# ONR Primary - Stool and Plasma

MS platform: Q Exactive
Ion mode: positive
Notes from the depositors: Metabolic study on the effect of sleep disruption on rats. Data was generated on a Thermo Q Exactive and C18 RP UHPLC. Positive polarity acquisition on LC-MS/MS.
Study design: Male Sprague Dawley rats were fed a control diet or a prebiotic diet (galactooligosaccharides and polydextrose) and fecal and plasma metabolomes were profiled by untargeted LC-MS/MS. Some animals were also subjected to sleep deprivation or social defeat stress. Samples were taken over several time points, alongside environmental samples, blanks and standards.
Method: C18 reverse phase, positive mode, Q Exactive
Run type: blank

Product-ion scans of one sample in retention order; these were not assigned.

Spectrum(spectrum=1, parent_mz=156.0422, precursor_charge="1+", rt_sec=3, mzs=np.array([55.935, 72.938, 73.938, 74.097, 74.938, 90.948, 108.959, 113.964, 114.967, 115.964, 130.063, 131.974, 132.977, 133.975, 156.042]), intensities=np.array([3, 71, 4, 15, 5, 25, 8, 100, 8, 15, 10, 58, 7, 7, 92]))

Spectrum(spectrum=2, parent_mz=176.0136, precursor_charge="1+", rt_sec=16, mzs=np.array([56.966, 58.066, 84.960, 91.055, 98.976, 100.991, 106.992, 119.002, 119.050, 125.002, 131.002, 131.019, 134.995, 149.012, 153.937, 167.023, 172.028, 172.953]), intensities=np.array([23, 6, 7, 4, 6, 4, 3, 6, 25, 5, 22, 8, 4, 100, 5, 44, 3, 4]))

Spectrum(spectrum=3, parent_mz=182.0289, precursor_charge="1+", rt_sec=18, mzs=np.array([113.964, 116.966, 117.991, 128.019, 130.982, 131.974, 136.001, 141.959, 144.997, 155.975, 156.997, 158.017, 159.013, 159.970, 160.013]), intensities=np.array([19, 14, 4, 4, 20, 13, 9, 4, 15, 3, 9, 5, 100, 5, 7]))

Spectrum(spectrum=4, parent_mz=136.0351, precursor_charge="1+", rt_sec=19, mzs=np.array([56.966, 84.960, 97.008, 99.004, 111.969, 113.019, 117.960, 117.991, 122.019, 126.955, 131.019, 136.035]), intensities=np.array([9, 8, 12, 14, 3, 42, 4, 4, 100, 5, 6, 34]))

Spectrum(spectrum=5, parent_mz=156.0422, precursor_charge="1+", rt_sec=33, mzs=np.array([55.935, 72.938, 73.938, 74.097, 74.938, 90.948, 108.959, 113.964, 114.966, 115.965, 130.063, 131.974, 132.976, 133.975, 156.042]), intensities=np.array([4, 65, 6, 16, 7, 31, 8, 95, 8, 18, 10, 57, 9, 7, 100]))

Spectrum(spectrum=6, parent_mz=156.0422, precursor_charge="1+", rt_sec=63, mzs=np.array([72.938, 73.938, 74.097, 74.938, 90.948, 108.959, 113.964, 114.965, 115.964, 130.063, 131.974, 132.976, 133.975, 156.042]), intensities=np.array([51, 4, 18, 5, 20, 5, 83, 8, 16, 13, 56, 6, 8, 100]))

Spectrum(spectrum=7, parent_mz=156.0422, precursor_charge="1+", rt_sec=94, mzs=np.array([55.935, 56.965, 72.938, 73.938, 74.097, 74.938, 90.948, 96.969, 108.959, 113.964, 114.966, 115.965, 130.063, 131.974, 132.976, 133.975, 156.042]), intensities=np.array([2, 3, 53, 3, 16, 4, 22, 4, 8, 79, 7, 16, 12, 48, 4, 7, 100]))

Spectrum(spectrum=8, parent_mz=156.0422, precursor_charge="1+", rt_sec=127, mzs=np.array([55.935, 72.938, 73.938, 74.097, 74.938, 90.948, 92.948, 108.959, 113.964, 114.966, 115.964, 130.063, 131.974, 132.975, 133.975, 156.042]), intensities=np.array([3, 84, 4, 16, 9, 25, 3, 5, 90, 8, 20, 9, 55, 5, 10, 100]))

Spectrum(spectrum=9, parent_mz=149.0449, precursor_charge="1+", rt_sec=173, mzs=np.array([54.015, 61.074, 67.936, 71.930, 73.047, 75.027, 89.940, 90.904, 91.058, 93.037, 97.008, 99.004, 107.951, 121.028, 121.102, 122.019, 125.961, 128.038, 130.029, 130.967, 132.004, 149.045]), intensities=np.array([4, 5, 11, 4, 12, 13, 18, 14, 39, 25, 12, 8, 25, 8, 5, 18, 40, 4, 12, 28, 6, 100]))

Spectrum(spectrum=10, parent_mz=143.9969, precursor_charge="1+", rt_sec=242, mzs=np.array([79.018, 84.960, 88.024, 97.008, 102.971, 120.024, 120.981, 121.966, 122.019]), intensities=np.array([8, 36, 8, 10, 9, 16, 4, 9, 100]))

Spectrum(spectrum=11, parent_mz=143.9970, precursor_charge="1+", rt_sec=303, mzs=np.array([56.966, 79.018, 84.960, 88.024, 97.008, 102.971, 120.024, 120.981, 121.966, 122.019, 134.013]), intensities=np.array([6, 21, 60, 21, 9, 15, 8, 8, 14, 100, 3]))

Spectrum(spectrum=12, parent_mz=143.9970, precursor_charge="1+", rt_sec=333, mzs=np.array([56.966, 62.930, 70.013, 79.019, 84.960, 88.024, 97.008, 102.971, 116.002, 120.024, 120.981, 121.966, 122.019, 134.012]), intensities=np.array([7, 4, 3, 37, 75, 32, 9, 18, 4, 8, 8, 22, 100, 4]))

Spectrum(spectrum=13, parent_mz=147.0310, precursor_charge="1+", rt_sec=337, mzs=np.array([64.928, 64.956, 68.920, 88.954, 97.008, 102.990, 104.909, 105.954, 111.995, 122.019, 123.023, 123.965, 124.015, 130.029, 140.834, 142.025, 147.031]), intensities=np.array([10, 7, 4, 7, 8, 8, 4, 5, 5, 17, 7, 70, 100, 18, 6, 13, 8]))

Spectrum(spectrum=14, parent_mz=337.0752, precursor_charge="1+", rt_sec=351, mzs=np.array([89.953, 119.915, 337.074]), intensities=np.array([5, 4, 100]))

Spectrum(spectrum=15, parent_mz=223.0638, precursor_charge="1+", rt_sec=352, mzs=np.array([82.980, 155.974, 156.983, 176.981, 177.957, 184.904, 199.997, 200.971, 203.838, 223.064]), intensities=np.array([19, 30, 26, 100, 25, 27, 90, 36, 21, 35]))

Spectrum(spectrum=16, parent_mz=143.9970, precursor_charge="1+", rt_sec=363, mzs=np.array([56.966, 60.959, 62.930, 70.013, 79.018, 81.015, 84.960, 88.024, 90.020, 97.008, 97.029, 102.971, 116.002, 120.024, 120.981, 121.966, 122.019, 134.013, 143.997]), intensities=np.array([13, 4, 6, 8, 72, 3, 89, 60, 5, 9, 4, 23, 3, 9, 12, 37, 100, 5, 3]))

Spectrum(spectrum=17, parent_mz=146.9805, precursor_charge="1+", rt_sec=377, mzs=np.array([64.928, 64.956, 70.062, 70.937, 73.073, 102.990, 104.908, 111.995, 122.019, 123.965, 124.015, 126.035, 130.029, 135.142, 142.026, 146.980]), intensities=np.array([15, 6, 4, 4, 4, 6, 5, 6, 13, 100, 67, 5, 20, 5, 11, 7]))

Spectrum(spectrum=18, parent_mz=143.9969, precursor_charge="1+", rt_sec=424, mzs=np.array([56.966, 60.958, 62.930, 70.013, 79.018, 81.015, 84.960, 88.024, 91.028, 97.029, 102.971, 103.956, 116.002, 120.965, 120.981, 121.966, 122.019, 134.013]), intensities=np.array([16, 4, 14, 12, 92, 3, 71, 81, 3, 5, 20, 11, 3, 10, 10, 100, 25, 5]))

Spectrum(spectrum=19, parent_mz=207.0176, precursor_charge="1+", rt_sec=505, mzs=np.array([115.964, 116.972, 133.975, 156.991, 165.113, 165.991, 184.002]), intensities=np.array([100, 5, 47, 6, 4, 5, 14]))

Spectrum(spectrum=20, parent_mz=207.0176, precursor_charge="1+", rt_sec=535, mzs=np.array([115.964, 116.972, 133.975, 156.991, 165.114, 165.991, 166.097, 184.002]), intensities=np.array([100, 6, 48, 9, 7, 5, 3, 16]))

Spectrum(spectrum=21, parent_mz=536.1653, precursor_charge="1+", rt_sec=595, mzs=np.array([62.914, 73.048, 89.893, 91.058, 99.905, 149.045, 167.055, 239.094, 281.050, 281.707, 299.062, 300.064, 344.974, 415.034]), intensities=np.array([5, 11, 5, 22, 5, 11, 43, 9, 15, 6, 100, 11, 18, 9]))

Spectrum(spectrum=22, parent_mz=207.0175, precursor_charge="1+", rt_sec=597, mzs=np.array([115.964, 116.972, 133.975, 156.991, 165.991, 184.001]), intensities=np.array([100, 8, 50, 7, 5, 17]))
